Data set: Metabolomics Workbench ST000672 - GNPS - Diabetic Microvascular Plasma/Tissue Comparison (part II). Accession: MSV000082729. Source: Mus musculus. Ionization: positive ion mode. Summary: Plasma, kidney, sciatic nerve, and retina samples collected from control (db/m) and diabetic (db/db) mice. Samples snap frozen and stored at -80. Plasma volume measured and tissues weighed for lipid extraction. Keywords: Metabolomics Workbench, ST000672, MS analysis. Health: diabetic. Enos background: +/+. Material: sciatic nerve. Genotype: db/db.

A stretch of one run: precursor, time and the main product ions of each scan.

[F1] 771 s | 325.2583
(84.082 6)  (88.113 100)  (102.128 4)  (127.087 5)  (208.167 5)  (223.107 12)  (224.175 8)  (238.156 24)  (240.166 4)  (242.123 4)  (242.186 10)  (264.987 12)  (265.170 4)  (266.185 6)  (283.176 6)  (307.220 5)  (308.160 4)  (308.262 5)

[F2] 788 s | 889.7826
(59.063 2)  (184.072 1)  (589.514 3)  (590.519 7)  (591.532 2)  (592.532 3)  (601.513 2)  (602.521 2)  (604.531 2)  (616.530 1)  (690.645 2)  (704.660 8)  (788.616 6)  (802.532 2)  (804.549 3)  (829.497 2)  (853.560 5)  (889.791 100)

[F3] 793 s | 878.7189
(576.507 5)  (577.516 74)  (578.520 56)  (579.527 100)  (580.534 4)  (581.535 3)  (603.531 9)  (604.534 35)  (605.544 92)  (861.779 5)  (878.722 40)

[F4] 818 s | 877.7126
(575.501 5)  (576.506 8)  (577.513 60)  (578.521 100)  (579.527 4)  (580.532 5)  (603.532 29)  (604.536 65)  (605.542 2)  (606.548 3)  (692.652 2)  (860.773 5)  (874.985 3)  (877.719 28)

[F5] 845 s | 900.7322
(184.072 7)  (265.252 1)  (339.288 1)  (599.502 4)  (600.505 2)  (601.516 100)  (602.521 3)  (603.530 52)  (715.658 3)  (865.753 2)  (883.770 15)  (897.918 2)

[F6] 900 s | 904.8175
(265.251 1)  (577.516 2)  (601.508 1)  (602.516 2)  (603.531 22)  (604.536 14)  (605.545 41)  (606.554 1)  (607.555 2)  (624.503 1)  (631.566 2)  (817.635 1)  (846.673 1)  (887.797 2)  (904.823 100)

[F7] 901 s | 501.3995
(88.114 22)  (102.128 11)  (103.134 2)  (111.094 3)  (317.158 1)  (381.195 2)  (400.292 1)  (413.261 10)  (414.311 1)  (418.222 2)  (441.042 2)  (441.096 5)  (441.217 2)  (441.307 2)  (471.293 1)  (484.271 2)  (484.390 2)  (501.407 100)

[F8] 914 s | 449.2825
(59.063 100)  (88.114 1)  (102.128 5)  (350.342 2)  (368.340 2)  (449.288 70)

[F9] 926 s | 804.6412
(413.265 55)  (414.267 60)  (689.640 100)  (719.452 1)  (741.441 2)  (787.618 3)  (804.641 29)

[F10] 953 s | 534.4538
(88.114 32)  (102.128 4)  (143.017 10)  (143.116 6)  (144.020 4)  (144.122 4)  (145.011 15)  (330.220 10)  (331.216 21)  (369.007 4)  (397.043 12)  (413.261 7)  (427.085 6)  (439.125 20)  (517.222 11)  (517.269 5)  (517.364 10)  (517.413 100)

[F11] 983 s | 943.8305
(59.064 3)  (88.114 1)  (413.259 1)  (825.552 1)  (883.537 1)  (883.562 1)  (883.608 1)  (943.839 100)

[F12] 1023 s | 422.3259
(88.114 89)  (102.128 13)  (149.024 23)  (258.000 13)  (301.954 10)  (315.003 18)  (317.941 8)  (327.038 26)  (335.209 11)  (343.923 7)  (361.939 13)  (362.055 7)  (387.327 36)  (405.256 11)  (405.291 8)  (405.327 11)  (405.345 11)  (422.323 100)

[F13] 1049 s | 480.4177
(88.113 100)  (89.117 36)  (90.120 4)  (339.288 4)  (372.973 2)  (414.270 1)

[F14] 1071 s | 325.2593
(84.079 8)  (88.113 100)  (182.083 6)  (182.124 5)  (196.141 8)  (208.175 11)  (223.111 14)  (223.176 6)  (224.138 11)  (224.179 7)  (238.155 25)  (242.183 14)  (266.185 6)  (283.142 6)  (283.184 11)  (307.220 6)  (308.258 5)  (325.262 85)

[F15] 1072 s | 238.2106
(84.082 3)  (88.113 100)  (89.115 4)  (95.025 2)  (112.050 2)  (136.921 3)  (137.035 2)  (154.062 1)  (154.095 2)  (155.080 2)  (179.082 2)  (196.109 5)  (196.145 6)  (196.972 1)  (221.149 3)  (238.212 21)

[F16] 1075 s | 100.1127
(53.042 4)  (55.058 100)  (58.072 1)  (83.087 81)  (100.114 96)

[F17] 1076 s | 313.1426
(65.039 2)  (88.112 4)  (91.055 68)  (121.027 4)  (149.000 2)  (149.023 100)  (184.102 3)  (205.084 21)  (212.132 4)  (213.083 2)  (226.116 2)  (226.145 2)  (239.073 5)  (259.938 2)  (296.160 3)  (296.204 4)  (296.226 3)  (313.142 62)

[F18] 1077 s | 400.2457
(74.098 3)  (88.079 4)  (88.113 100)  (121.064 2)  (165.093 3)  (217.931 3)  (219.914 2)  (271.153 24)  (277.214 3)  (295.978 4)  (313.197 2)  (317.109 3)  (337.954 3)  (339.976 8)  (339.991 3)  (340.068 3)  (383.279 28)  (400.249 71)

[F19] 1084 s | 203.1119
(82.999 100)  (88.111 2)  (101.010 86)  (101.955 4)  (102.092 5)  (105.072 4)  (119.014 3)  (143.016 17)  (143.034 5)  (143.056 88)  (143.082 2)  (145.007 2)  (161.069 7)  (161.097 3)  (168.112 8)  (185.086 3)  (186.116 12)  (203.113 38)

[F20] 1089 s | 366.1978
(88.114 37)  (181.060 4)  (201.047 12)  (223.106 6)  (240.133 2)  (245.978 3)  (246.099 2)  (264.959 4)  (279.093 100)  (282.184 7)  (283.136 2)  (283.170 5)  (296.911 3)  (306.159 5)  (314.925 4)  (324.185 3)  (331.188 2)  (366.199 41)

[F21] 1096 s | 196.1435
(69.962 9)  (71.942 11)  (73.030 18)  (88.113 4)  (95.021 5)  (112.050 48)  (113.951 93)  (113.977 4)  (131.966 8)  (137.033 7)  (151.097 6)  (154.055 8)  (154.099 37)  (154.977 100)  (179.090 23)  (179.103 6)  (179.127 13)  (196.142 50)

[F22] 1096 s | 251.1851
(59.053 4)  (88.115 7)  (102.126 17)  (121.026 7)  (131.970 4)  (149.023 100)  (149.058 8)  (167.080 5)  (168.116 5)  (173.958 6)  (177.055 17)  (191.005 6)  (205.083 5)  (205.124 9)  (214.952 11)  (233.118 4)  (233.156 9)  (251.186 48)

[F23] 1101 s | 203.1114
(82.999 86)  (95.064 2)  (101.008 85)  (101.951 5)  (102.094 2)  (111.004 3)  (119.017 11)  (125.028 5)  (143.019 34)  (143.055 100)  (144.028 2)  (161.026 8)  (161.067 7)  (161.961 2)  (162.006 4)  (185.102 5)  (186.109 4)  (203.111 44)

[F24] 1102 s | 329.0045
(59.062 4)  (80.973 4)  (88.115 6)  (98.985 100)  (102.128 4)  (157.090 3)  (165.039 4)  (174.991 41)  (176.989 22)  (250.999 18)  (252.997 33)  (269.168 3)  (274.868 2)  (284.181 8)  (287.181 2)  (294.223 8)  (312.167 5)  (329.005 91)

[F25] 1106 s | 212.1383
(84.085 9)  (88.116 6)  (89.062 13)  (89.116 8)  (119.060 9)  (127.086 6)  (128.044 13)  (129.135 11)  (133.084 15)  (151.095 5)  (153.068 5)  (170.052 6)  (170.095 11)  (170.127 12)  (177.109 5)  (195.097 7)  (195.122 100)  (212.140 69)

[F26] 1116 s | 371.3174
(59.063 100)  (88.114 41)  (100.113 16)  (102.130 16)  (111.046 13)  (129.054 35)  (147.066 11)  (248.961 10)  (253.125 15)  (259.192 20)  (284.207 11)  (288.094 11)  (311.136 11)  (312.156 14)  (313.246 9)  (353.285 10)  (354.222 11)  (354.266 13)

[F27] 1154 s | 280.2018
(88.113 8)  (98.976 100)  (99.979 25)  (149.023 26)  (150.026 27)  (158.997 41)  (159.032 39)  (159.999 35)  (160.035 33)  (196.108 7)  (201.046 17)  (202.049 32)  (219.050 7)  (220.058 18)  (220.093 15)  (238.154 18)  (263.145 7)  (280.199 44)
